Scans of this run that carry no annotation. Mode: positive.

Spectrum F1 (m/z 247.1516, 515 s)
[83.0287,4]
[98.0318,1]
[107.0326,10]
[120.0538,2]
[124.0608,100]
[125.0645,6]
[126.0686,2]
[148.0631,19]
[149.0649,2]
[165.0912,10]
[172.0917,1]

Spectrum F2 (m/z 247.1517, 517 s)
[83.0295,2]
[107.0320,10]
[120.0540,2]
[124.0610,100]
[125.0633,4]
[148.0631,25]
[165.0920,9]

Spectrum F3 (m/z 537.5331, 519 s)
[256.2490,2]
[281.2820,16]
[282.2669,100]
[283.2698,24]
[284.2730,2]
[299.2948,20]
[300.2977,6]
[537.5334,1]

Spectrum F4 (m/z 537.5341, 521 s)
[254.2349,1]
[256.2482,1]
[281.2816,13]
[282.2668,100]
[283.2696,22]
[284.2759,3]
[299.2934,16]
[300.2965,3]
[311.2826,2]
[537.5311,2]

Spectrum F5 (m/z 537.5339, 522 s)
[90.9457,1]
[254.2332,1]
[256.2479,4]
[281.2830,13]
[282.2667,100]
[283.2704,22]
[284.2770,3]
[299.2937,14]
[300.2982,6]
[311.2871,3]
[537.5312,2]

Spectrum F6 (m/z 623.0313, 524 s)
[125.9651,7]
[269.9209,5]
[287.9355,6]
[289.9301,4]
[290.9165,5]
[329.9412,5]
[331.9388,8]
[333.9371,5]
[349.9547,4]
[351.9525,11]
[353.9460,6]
[373.9562,5]
[393.9632,26]
[395.9638,4]
[411.9794,4]
[413.9692,11]
[415.9667,16]
[455.9836,16]
[457.9825,8]
[475.9917,18]
[477.9845,38]
[478.9823,4]
[540.0030,100]
[541.0042,8]
[558.0154,43]
[623.0325,87]

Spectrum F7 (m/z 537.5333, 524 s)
[90.9471,2]
[158.9418,8]
[226.9308,2]
[254.2348,3]
[256.2476,6]
[281.2837,12]
[282.2670,100]
[283.2697,19]
[284.2738,4]
[299.2936,19]
[300.2992,3]
[311.2820,3]
[469.1860,2]
[535.3319,2]

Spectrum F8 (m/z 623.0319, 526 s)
[287.9363,4]
[289.9285,5]
[290.9189,4]
[291.9243,8]
[311.9387,4]
[331.9416,9]
[351.9481,6]
[393.9659,18]
[413.9708,12]
[415.9637,12]
[455.9832,16]
[457.9832,5]
[475.9875,21]
[477.9857,36]
[478.9862,6]
[540.0037,100]
[541.0069,7]
[558.0149,22]
[559.0133,4]
[623.0333,97]

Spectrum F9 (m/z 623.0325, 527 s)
[125.9655,5]
[289.9307,9]
[290.9183,9]
[291.9277,5]
[309.9403,5]
[329.9449,4]
[331.9436,6]
[333.9413,4]
[351.9496,9]
[353.9464,6]
[391.9690,4]
[393.9629,25]
[413.9641,10]
[415.9659,13]
[455.9842,15]
[457.9784,7]
[475.9912,15]
[477.9848,35]
[540.0034,94]
[541.0113,9]
[558.0135,28]
[623.0309,100]

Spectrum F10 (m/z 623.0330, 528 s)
[125.9655,6]
[247.9175,5]
[289.9317,11]
[291.9257,4]
[331.9479,11]
[333.9398,4]
[336.9369,5]
[349.9509,4]
[351.9503,10]
[352.9374,5]
[353.9492,4]
[373.9528,5]
[393.9636,23]
[395.9595,4]
[413.9706,8]
[415.9645,14]
[455.9840,24]
[475.9878,23]
[477.9850,42]
[540.0043,100]
[541.0012,6]
[558.0149,33]
[559.0213,5]
[623.0326,80]

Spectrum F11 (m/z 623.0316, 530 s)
[204.9527,4]
[269.9221,5]
[289.9340,8]
[311.9371,4]
[329.9512,4]
[331.9420,13]
[349.9500,4]
[351.9519,8]
[353.9469,5]
[373.9530,5]
[393.9621,19]
[395.9554,4]
[413.9699,10]
[415.9719,11]
[455.9820,17]
[457.9817,5]
[475.9927,16]
[477.9870,41]
[540.0049,100]
[541.0104,8]
[558.0129,43]
[623.0323,78]

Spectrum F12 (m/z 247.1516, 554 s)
[83.0290,4]
[107.0328,9]
[124.0609,100]
[125.0642,6]
[148.0631,27]
[149.0667,2]
[165.0921,10]
[189.0954,2]

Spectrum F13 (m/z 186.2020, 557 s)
[74.0638,14]
[115.0267,4]
[148.9393,4]
[184.0771,8]
[186.2015,100]

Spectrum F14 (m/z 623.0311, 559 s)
[269.9228,6]
[289.9294,6]
[290.9171,6]
[311.9361,5]
[329.9489,6]
[331.9431,12]
[333.9416,4]
[351.9501,11]
[353.9476,5]
[373.9576,4]
[393.9638,22]
[413.9710,16]
[415.9657,16]
[455.9824,24]
[457.9781,7]
[475.9901,22]
[477.9858,44]
[540.0035,100]
[541.0065,9]
[558.0155,32]
[623.0322,88]

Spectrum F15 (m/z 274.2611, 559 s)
[80.9150,6]
[88.0454,8]
[106.0585,9]
[148.0654,5]
[254.2331,12]
[256.2484,19]
[257.2566,8]
[274.2606,100]

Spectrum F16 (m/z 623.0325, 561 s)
[125.9655,4]
[269.9226,6]
[287.9351,6]
[289.9319,8]
[290.9152,4]
[291.9260,5]
[309.9414,4]
[329.9481,3]
[331.9438,13]
[333.9401,4]
[349.9557,4]
[351.9506,10]
[353.9480,6]
[373.9556,6]
[391.9674,4]
[393.9643,24]
[395.9589,4]
[413.9716,15]
[415.9659,13]
[455.9835,20]
[457.9792,7]
[475.9879,24]
[477.9853,38]
[478.9855,5]
[540.0037,100]
[541.0062,10]
[558.0154,34]
[623.0320,77]

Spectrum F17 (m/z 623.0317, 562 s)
[125.9660,4]
[269.9221,4]
[287.9346,6]
[289.9319,8]
[290.9165,5]
[291.9287,4]
[311.9360,3]
[329.9487,4]
[331.9438,12]
[333.9387,5]
[351.9515,9]
[352.9348,4]
[353.9460,4]
[373.9563,5]
[391.9674,4]
[393.9649,24]
[395.9599,4]
[411.9736,4]
[413.9719,14]
[415.9667,14]
[455.9833,21]
[457.9790,7]
[475.9903,25]
[477.9857,38]
[540.0036,100]
[541.0059,9]
[558.0156,32]
[623.0320,71]

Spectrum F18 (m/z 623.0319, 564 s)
[125.9664,6]
[269.9226,5]
[287.9362,7]
[289.9330,6]
[290.9151,5]
[291.9266,4]
[311.9362,4]
[329.9485,5]
[331.9443,15]
[333.9407,5]
[351.9514,10]
[353.9480,5]
[373.9563,4]
[393.9640,24]
[395.9582,5]
[413.9706,15]
[415.9665,13]
[455.9818,21]
[457.9789,6]
[475.9895,22]
[477.9856,40]
[478.9823,4]
[540.0040,100]
[541.0074,8]
[558.0157,34]
[623.0321,82]

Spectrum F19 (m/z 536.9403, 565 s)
[70.0316,49]
[84.0125,8]
[84.0499,32]
[102.0263,9]
[115.0604,8]
[120.0549,26]
[129.0763,35]
[136.0511,18]
[166.0665,15]
[169.1108,28]
[181.0742,13]
[181.1154,12]
[197.1103,20]
[209.0757,11]
[217.1145,20]
[226.1390,31]
[227.1427,7]
[240.1186,18]
[245.1140,14]
[261.1093,9]
[263.1245,100]
[264.1281,18]
[326.1618,17]
[361.1844,7]
[371.1659,9]
[389.1772,22]
[502.2587,9]
[511.2625,11]

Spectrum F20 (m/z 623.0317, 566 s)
[125.9665,4]
[269.9225,5]
[287.9353,5]
[289.9307,6]
[290.9152,4]
[291.9265,5]
[311.9371,5]
[329.9489,6]
[331.9442,12]
[333.9401,4]
[351.9517,10]
[353.9474,4]
[373.9581,5]
[391.9682,4]
[393.9628,22]
[395.9582,6]
[413.9712,16]
[415.9664,14]
[455.9829,20]
[457.9780,6]
[475.9881,22]
[477.9852,36]
[478.9830,4]
[540.0035,100]
[541.0081,9]
[558.0143,31]
[623.0324,75]

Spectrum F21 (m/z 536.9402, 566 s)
[70.0317,19]
[84.0491,23]
[86.0663,7]
[110.0437,8]
[120.0537,15]
[127.0630,7]
[129.0768,38]
[136.0519,15]
[166.0645,17]
[169.1110,27]
[171.0543,8]
[181.0760,9]
[195.0950,7]
[197.1095,9]
[198.1125,8]
[209.0750,10]
[217.1153,19]
[226.1385,20]
[227.0892,6]
[240.1200,20]
[245.1112,10]
[263.1248,100]
[264.1265,24]
[326.1620,12]
[355.1916,6]
[371.1640,8]
[372.1571,6]
[389.1797,10]

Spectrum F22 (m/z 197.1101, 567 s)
[70.0315,12]
[70.9247,15]
[72.9039,25]
[72.9243,5]
[90.9172,14]
[98.0303,12]
[111.9582,12]
[114.9212,14]
[116.9444,12]
[118.9377,5]
[124.0846,16]
[129.9690,6]
[132.9331,100]
[134.9341,15]
[142.9297,22]
[148.9392,6]
[149.9236,23]
[150.9456,85]
[151.9478,6]
[152.9461,6]
[154.0502,29]
[155.9521,28]
[166.9623,10]
[168.9581,17]
[169.1134,6]
[170.9570,6]
[173.9642,13]
[197.1088,11]

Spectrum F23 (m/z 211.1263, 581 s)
[70.0317,65]
[72.0116,12]
[83.9828,7]
[86.0653,31]
[92.9902,21]
[98.0303,80]
[112.0000,28]
[114.0628,28]
[114.9229,6]
[121.0076,6]
[122.9978,12]
[124.0872,8]
[127.0590,15]
[130.9758,20]
[134.9993,13]
[138.1037,84]
[148.9903,19]
[149.9226,12]
[150.9436,7]
[153.0418,12]
[154.0509,100]
[155.1329,20]
[166.0983,11]
[166.9999,10]
[183.1297,46]
[197.1096,12]
[209.1125,6]
[211.1271,80]

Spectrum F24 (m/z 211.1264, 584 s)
[70.0324,49]
[72.0106,9]
[86.0663,25]
[92.9906,17]
[98.0306,77]
[104.9847,14]
[110.0312,7]
[112.0005,17]
[114.0641,37]
[122.9962,25]
[127.0622,14]
[130.9763,10]
[134.9985,9]
[138.1031,100]
[140.1197,7]
[146.9492,11]
[148.9891,9]
[153.0418,18]
[154.0517,76]
[155.0597,13]
[155.1323,18]
[161.0169,10]
[167.0001,9]
[183.1297,27]
[194.0988,9]
[197.1090,11]
[209.1068,8]
[211.1264,70]

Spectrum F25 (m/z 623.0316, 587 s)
[125.9652,4]
[269.9239,4]
[287.9351,5]
[289.9308,7]
[290.9159,5]
[291.9267,5]
[311.9367,4]
[329.9483,4]
[331.9441,12]
[333.9393,4]
[351.9512,9]
[352.9363,4]
[353.9466,6]
[373.9582,5]
[393.9631,25]
[395.9601,4]
[413.9702,17]
[415.9662,14]
[455.9831,21]
[457.9786,6]
[475.9893,24]
[477.9853,40]
[478.9827,4]
[540.0040,100]
[541.0060,9]
[558.0146,33]
[623.0316,81]

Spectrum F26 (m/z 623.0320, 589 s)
[269.9236,5]
[287.9352,4]
[289.9310,8]
[290.9150,5]
[291.9245,5]
[309.9400,4]
[329.9488,4]
[331.9438,13]
[333.9401,4]
[351.9518,8]
[353.9464,5]
[373.9560,5]
[391.9670,4]
[393.9640,25]
[395.9587,4]
[413.9703,16]
[415.9654,15]
[455.9827,21]
[457.9783,7]
[475.9899,24]
[477.9853,40]
[478.9850,4]
[540.0033,100]
[541.0056,9]
[558.0148,33]
[623.0311,80]

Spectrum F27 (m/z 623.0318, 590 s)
[125.9660,4]
[269.9235,5]
[287.9345,5]
[289.9311,7]
[290.9151,5]
[291.9264,5]
[309.9408,4]
[311.9372,4]
[329.9489,4]
[331.9437,14]
[333.9384,4]
[351.9507,11]
[353.9461,5]
[373.9561,5]
[391.9669,4]
[393.9635,24]
[395.9608,4]
[413.9702,16]
[415.9664,15]
[455.9822,22]
[457.9780,7]
[475.9894,25]
[477.9848,41]
[478.9851,4]
[540.0034,100]
[541.0048,10]
[558.0143,33]
[623.0311,75]

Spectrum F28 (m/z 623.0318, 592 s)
[125.9661,5]
[269.9231,4]
[274.9192,4]
[287.9358,5]
[289.9308,8]
[290.9160,4]
[291.9269,5]
[329.9487,5]
[331.9439,12]
[333.9391,5]
[351.9521,8]
[352.9337,4]
[353.9470,5]
[373.9562,4]
[393.9634,24]
[395.9601,5]
[413.9709,16]
[415.9663,15]
[455.9832,21]
[457.9777,6]
[475.9894,22]
[477.9851,38]
[478.9827,4]
[540.0038,100]
[541.0063,8]
[558.0148,31]
[623.0316,84]

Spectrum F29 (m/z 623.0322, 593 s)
[125.9660,4]
[269.9223,5]
[287.9357,5]
[289.9309,8]
[290.9157,5]
[291.9268,4]
[329.9475,4]
[331.9441,13]
[333.9393,4]
[351.9506,9]
[353.9465,5]
[373.9553,5]
[393.9637,24]
[395.9599,4]
[413.9704,17]
[415.9665,14]
[455.9817,21]
[457.9785,7]
[475.9898,23]
[477.9853,38]
[478.9847,4]
[540.0042,100]
[541.0077,9]
[558.0146,33]
[623.0314,78]

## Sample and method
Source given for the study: Skin microbe isolates
MS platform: impact HD
Study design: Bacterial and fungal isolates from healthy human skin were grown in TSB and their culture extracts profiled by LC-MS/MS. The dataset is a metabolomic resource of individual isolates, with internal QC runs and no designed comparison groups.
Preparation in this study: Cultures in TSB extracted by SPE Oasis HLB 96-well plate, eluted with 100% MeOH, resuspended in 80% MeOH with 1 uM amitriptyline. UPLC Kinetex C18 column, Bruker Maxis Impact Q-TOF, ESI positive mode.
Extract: SPE HLB, 100% MeOH elution
Material: culture extract of skin isolate
Setting: human skin isolate
Medium: TSB
Data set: Human Skin Microbiome Isolates
